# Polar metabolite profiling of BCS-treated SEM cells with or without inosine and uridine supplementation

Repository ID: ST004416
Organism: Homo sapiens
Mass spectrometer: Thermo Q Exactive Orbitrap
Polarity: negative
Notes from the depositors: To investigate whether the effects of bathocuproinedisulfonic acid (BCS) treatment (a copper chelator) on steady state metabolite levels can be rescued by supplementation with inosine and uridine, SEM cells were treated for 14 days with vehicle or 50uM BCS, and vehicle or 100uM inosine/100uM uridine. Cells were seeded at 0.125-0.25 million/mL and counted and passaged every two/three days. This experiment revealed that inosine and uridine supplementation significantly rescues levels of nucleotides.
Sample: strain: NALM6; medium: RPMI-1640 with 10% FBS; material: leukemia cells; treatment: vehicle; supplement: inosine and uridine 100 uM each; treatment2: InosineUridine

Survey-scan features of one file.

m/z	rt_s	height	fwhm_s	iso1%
854.886	176	1.4e6	13	40
461.908	176	4.8e5	16	-
179.057	176	2.5e5	13	-
200.957	177	6.4e5	7	-
106.997	177	5.8e5	6	-
820.970	177	4.3e5	5	-
95.980	177	2.5e5	20	-
293.953	177	2.5e5	7	-
294.960	178	1.5e6	30	-
426.967	178	1.5e6	18	-
117.021	178	5.3e5	55	-
426.961	179	1.1e6	14	-
364.986	179	8.2e5	9	-
425.004	179	8.2e5	6	-
129.021	179	7.3e5	52	-
825.912	179	6.6e5	5	-
89.024	179	6.5e5	52	-
126.987	179	5.4e5	9	-
291.949	179	4.1e5	9	-
275.987	179	3.7e5	9	-
74.025	179	2.6e5	12	-
661.121	180	1.4e6	16	-
94.996	180	1.3e6	7	-
153.990	180	1.2e6	6	-
226.009	180	1.1e6	5	-
430.940	180	8.0e5	6	-
212.966	180	5.1e5	16	-
187.961	180	4.7e5	13	-
106.997	182	1.2e6	5	-
383.950	182	5.9e5	13	-
293.968	183	1.6e6	24	-
394.915	183	9.7e5	6	-
492.932	184	1.8e6	25	-
378.987	184	1.2e6	20	-
819.975	184	1.1e6	9	-
185.961	185	9.4e5	26	-
721.159	186	1.4e6	8	-
261.958	186	1.2e6	17	-
395.180	187	1.8e6	6	-
153.989	187	1.6e6	14	-
229.954	187	9.6e5	14	-
152.984	188	1.5e6	9	-
416.947	188	1.4e6	23	-
150.987	188	9.5e5	18	-
345.001	188	7.9e5	9	-
128.965	190	1.5e6	22	-
141.986	190	1.2e6	5	-
80.980	190	7.7e5	6	-
154.994	191	1.2e6	20	-
189.980	192	1.1e6	9	-
153.008	192	8.9e5	26	-
319.970	193	1.8e6	21	-
278.983	194	1.7e6	14	-
167.989	196	1.5e6	37	-
178.988	196	1.4e6	21	-
229.016	199	1.7e6	17	-
381.970	200	1.8e6	44	-
247.977	200	9.8e5	13	-
135.031	201	1.5e6	66	-
258.024	201	1.3e6	20	-
286.971	202	1.3e6	14	-
202.014	202	1.2e6	31	-
241.974	203	1.4e6	20	-
205.983	205	1.3e6	11	-
198.015	206	1.1e6	13	-
199.991	207	1.2e6	21	-
88.108	207	1.2e6	16	-
305.978	208	1.7e6	17	-
229.999	208	1.6e6	8	-
88.106	208	1.6e6	18	-
151.995	209	1.5e6	20	-
197.007	209	1.0e6	10	-
176.018	211	1.3e6	10	-
122.989	213	1.7e6	10	-
215.988	213	1.6e6	20	-
139.031	213	1.3e6	22	-
173.007	215	1.7e6	33	-
108.004	215	1.6e6	24	-
173.027	219	1.5e6	25	-
213.982	219	1.3e6	21	-
151.995	222	1.3e6	9	-
126.987	223	1.6e6	7	-
146.008	223	1.4e6	8	-
76.748	223	1.0e6	25	-
98.993	224	8.7e5	9	-
159.986	226	1.6e6	13	-
170.992	228	1.8e6	17	-
215.005	231	1.2e6	9	-
157.012	233	1.7e6	7	-
129.021	237	1.4e6	8	-
275.013	239	1.3e6	13	-
246.985	241	1.4e6	25	-
205.983	242	1.6e6	8	-
242.005	242	1.4e6	8	-
213.983	242	1.2e6	9	-
167.989	244	1.8e6	26	-
76.748	245	1.3e6	23	-
258.024	248	1.8e6	13	-
156.002	254	1.5e6	13	-
177.002	254	1.3e6	9	-
138.943	259	1.5e6	18	-
88.218	263	1.5e6	36	-
139.031	264	1.4e6	21	-
78.906	267	1.6e6	82	-
129.021	267	1.6e6	22	-
177.002	268	1.5e6	11	-
76.748	269	1.7e6	24	-
218.990	269	1.7e6	23	-
201.997	274	1.6e6	15	-
197.007	274	1.4e6	7	-
138.944	274	1.4e6	22	-
139.031	275	1.5e6	21	-
156.997	275	1.3e6	13	-
258.023	276	1.7e6	7	-
155.977	276	1.7e6	20	-
92.998	276	1.1e6	6	-
197.738	277	1.6e6	44	-
80.980	277	1.0e6	21	-
307.129	282	1.4e6	7	-
259.963	283	1.4e6	17	-
215.988	284	1.5e6	7	-
246.969	284	1.2e6	10	-
126.969	286	1.0e6	31	-
201.997	287	7.9e5	10	-
241.974	288	1.1e6	18	-
137.106	290	1.7e6	9	-
492.931	290	1.6e6	22	-
305.978	290	8.2e5	8	-
394.763	292	1.8e6	10	-
394.746	292	1.5e6	8	-
595.981	295	1.5e6	38	-
228.951	295	1.0e6	22	-
822.913	297	9.3e5	25	-
198.015	297	7.6e5	43	-
294.993	298	1.3e6	15	-
138.993	298	1.2e6	15	-
199.991	298	7.7e5	29	-
138.982	299	1.0e6	22	-
378.969	300	6.2e5	9	-
154.059	301	6.8e5	16	-
198.986	301	6.3e5	16	-
200.984	301	5.6e5	9	-
154.998	302	1.0e6	36	-
410.959	302	8.8e5	24	-
109.985	302	5.0e5	8	-
283.264	303	6.7e5	16	-
173.009	305	9.5e5	15	-
178.993	305	8.5e5	28	-
277.983	305	5.8e5	13	-
593.982	306	1.5e6	42	-
257.955	307	1.5e6	21	-
311.168	307	1.0e6	39	-
721.159	307	9.6e5	24	-
399.959	307	6.6e5	10	-
94.996	308	1.6e6	16	-
138.993	308	1.3e6	10	-
154.016	308	6.9e5	12	-
197.738	308	5.8e5	58	-
138.944	309	5.0e5	7	-
94.981	310	1.1e6	39	-
394.915	312	1.6e6	22	-
277.990	312	1.3e6	18	-
167.989	312	1.0e6	35	-
151.995	312	7.3e5	14	-
258.008	313	1.7e6	14	-
307.004	314	1.5e6	25	-
168.047	314	7.4e5	22	-
260.969	315	9.2e5	35	-
395.184	315	9.0e5	7	-
262.983	315	8.2e5	16	-
152.986	316	1.5e6	28	-
707.143	316	9.6e5	53	-
88.108	317	8.6e5	62	-
372.958	317	7.2e5	9	-
156.002	317	5.7e5	13	-
218.991	317	4.7e5	8	-
790.864	318	1.5e6	12	-
88.107	318	1.5e6	68	-
88.218	318	6.5e5	12	-
721.159	318	6.1e5	9	-
98.993	318	5.0e5	29	-
159.031	320	9.5e5	25	-
187.043	320	8.8e5	12	-
152.986	322	1.5e6	5	-
377.053	322	7.9e5	21	-
378.970	322	7.4e5	32	-
294.993	322	6.4e5	15	-
228.008	322	5.3e5	29	-
178.993	323	7.3e5	29	-
175.983	323	7.0e5	12	-
155.990	323	5.6e5	25	-
148.995	324	6.5e5	13	-
283.987	324	6.2e5	7	-
137.106	324	5.3e5	16	-
379.977	324	5.2e5	9	-
94.996	325	1.6e6	8	-
141.021	327	1.3e6	17	-
305.978	327	4.3e5	9	-
152.986	328	1.6e6	9	-
758.968	328	1.5e6	6	-
395.941	328	1.3e6	37	-
206.991	328	5.2e5	14	-
292.965	329	5.8e5	7	-
138.003	330	1.4e6	16	-
108.004	330	7.6e5	18	-
641.945	330	4.7e5	9	-
307.004	331	1.1e6	12	-
625.950	331	1.0e6	59	-
138.969	331	4.3e5	8	-
395.989	332	1.0e6	15	-
257.869	333	1.2e6	8	-
258.089	333	1.1e6	9	-
272.002	333	6.1e5	15	-
822.913	335	7.9e5	17	-
226.997	335	6.6e5	23	-
88.218	335	5.0e5	12	-
392.036	336	1.3e6	13	-
395.184	336	9.0e5	6	-
144.003	336	8.0e5	25	-
353.974	336	6.4e5	10	-
352.981	336	6.3e5	25	-
310.977	336	5.9e5	18	-
192.024	336	4.9e5	20	-
152.986	337	1.3e6	42	-
395.046	337	1.1e6	13	-
90.028	337	1.0e6	67	-
410.046	337	5.9e5	21	-
288.041	337	5.6e5	21	-
208.986	337	5.0e5	7	-
243.990	337	4.2e5	16	-
258.990	337	3.7e5	13	-
169.989	338	5.8e5	37	-
73.029	338	3.4e5	8	-
71.014	339	9.8e5	18	-
383.046	339	5.9e5	18	-
83.014	340	1.7e6	15	-
347.026	340	1.3e6	23	-
94.996	340	9.2e5	7	-
257.959	340	7.0e5	13	-
115.005	340	6.9e5	16	-
408.046	342	9.7e5	25	-
263.041	342	8.0e5	33	-
277.996	342	7.8e5	23	-
721.160	342	7.1e5	28	-
197.481	342	7.0e5	15	-
228.951	342	5.6e5	9	-
596.975	342	4.6e5	12	-
124.989	342	4.4e5	12	-
165.041	342	4.1e5	17	-
88.988	343	5.4e5	9	-
88.218	343	5.1e5	9	-
292.964	343	4.7e5	10	-
394.744	343	4.3e5	13	-
257.874	344	9.6e5	28	-
156.002	344	5.7e5	10	-
152.994	344	5.0e5	10	-
258.008	344	4.9e5	9	-
134.008	344	4.0e5	21	-
154.016	345	1.7e6	27	-
394.915	345	1.4e6	27	-
116.073	345	8.4e5	18	-
163.026	345	4.6e5	17	-
172.027	346	8.8e5	10	-
410.959	346	6.8e5	54	-
154.996	346	6.5e5	23	-
339.201	347	5.0e5	12	-
87.009	348	8.9e5	15	-
212.018	348	5.6e5	8	-
395.167	350	1.7e6	20	-
258.088	350	6.7e5	20	-
82.996	350	3.9e5	12	-
612.991	350	3.5e5	9	-
395.022	351	1.0e6	6	-
257.870	351	9.0e5	13	-
122.087	351	8.0e5	13	-
822.913	351	6.2e5	10	-
98.994	351	5.2e5	44	-
121.000	351	4.6e5	18	-
307.000	352	6.0e5	17	-
88.218	352	4.4e5	9	-
94.981	352	4.0e5	15	-
130.016	352	3.4e5	16	-
814.921	353	1.1e6	29	-
372.958	355	5.0e5	17	-
169.997	355	4.7e5	9	-
198.015	355	2.9e5	9	-
94.996	357	6.9e5	13	-
399.959	357	4.5e5	12	-
151.994	357	4.0e5	17	-
813.925	358	1.5e6	58	-
790.864	358	1.4e6	14	-
395.185	358	9.1e5	14	-
108.004	358	5.3e5	8	-
154.997	358	4.9e5	17	-
234.985	358	3.4e5	15	-
99.242	358	2.5e5	14	-
394.908	359	5.0e5	10	-
201.022	359	4.3e5	13	-
139.024	361	4.0e5	14	-
197.481	361	3.3e5	12	-
120.071	362	5.4e5	21	-
372.958	362	4.8e5	17	-
169.009	363	4.6e5	36	-
201.026	363	4.6e5	17	-
759.972	363	3.9e5	8	-
126.021	363	3.6e5	28	-
395.941	365	8.7e5	12	-
106.997	365	6.5e5	12	-
417.950	365	3.3e5	9	-
124.989	365	2.7e5	21	-
394.750	366	1.4e6	5	-
394.877	366	6.3e5	9	-
834.904	366	6.0e5	15	-
288.041	366	5.5e5	18	-
363.996	366	5.5e5	25	-
395.060	366	3.3e5	12	-
536.958	367	1.3e6	7	-
520.963	367	6.7e5	7	-
490.953	367	6.7e5	6	-
288.975	367	5.9e5	12	-
291.036	367	5.7e5	14	-
447.059	367	5.4e5	13	-
261.042	367	2.9e5	6	-
302.052	367	2.5e5	16	-
159.012	368	1.5e6	6	-
172.027	368	1.4e6	14	-
274.025	368	1.1e6	10	-
231.051	368	1.0e6	16	-
174.013	368	8.3e5	17	-
277.996	368	7.0e5	7	-
247.027	368	6.9e5	7	-
395.022	368	6.8e5	10	-
173.027	368	5.1e5	15	-
293.032	368	5.0e5	7	-
151.027	368	4.3e5	12	-
144.003	368	3.9e5	15	-
138.990	368	3.7e5	12	-
321.001	368	2.9e5	13	-
134.008	368	2.7e5	12	-
173.006	368	2.6e5	10	-
203.057	368	2.5e5	16	-
140.988	369	1.1e6	7	-
260.987	369	1.1e6	10	-
518.963	369	7.7e5	12	-
142.016	369	7.7e5	15	-
333.046	369	7.7e5	12	-
201.982	369	5.9e5	12	-
189.041	369	4.8e5	5	-
173.014	369	3.8e5	13	-
315.076	369	2.6e5	8	-
310.977	369	1.9e5	8	-
287.041	370	8.8e5	13	-
152.997	370	3.7e5	16	-
407.063	370	3.7e5	9	-
315.035	370	3.5e5	10	-
121.031	370	3.1e5	40	-
272.002	370	2.9e5	7	-
427.940	370	2.9e5	16	-
399.959	370	2.3e5	10	-
74.025	370	1.9e5	30	-
362.993	372	1.7e6	18	-
365.994	372	1.1e6	15	-
366.986	372	7.8e5	10	-
373.022	372	7.2e5	14	-
234.034	372	5.7e5	14	-
133.016	372	4.1e5	13	-
393.049	372	2.1e5	9	-
96.009	372	1.8e5	7	-
350.991	372	1.6e5	8	-
115.005	373	1.8e6	14	-
207.052	373	7.6e5	18	-
426.954	373	6.2e5	29	-
88.004	373	5.4e5	7	-
188.026	373	4.0e5	10	-
159.031	373	3.1e5	55	-
353.974	373	2.9e5	14	-
215.068	373	2.8e5	14	-
254.016	374	1.2e6	12	-
382.966	374	1.2e6	16	-
319.048	374	5.2e5	42	-
465.070	374	4.7e5	9	-
169.015	374	3.5e5	24	-
236.005	374	3.5e5	13	-
189.022	375	1.7e6	7	-
119.036	375	1.3e6	16	-
406.992	375	8.4e5	15	-
395.183	375	5.6e5	18	-
293.051	375	5.1e5	17	-
249.062	375	4.5e5	16	-
593.959	375	3.4e5	13	-
372.026	375	3.1e5	14	-
100.012	375	2.1e5	24	-
347.043	375	2.0e5	6	-
193.036	375	1.9e5	22	-
202.041	375	1.6e5	5	-
423.058	376	1.8e6	23	17
265.056	376	1.1e6	14	-
380.986	376	8.3e5	37	-
274.000	376	7.7e5	13	-
305.051	376	7.2e5	39	-
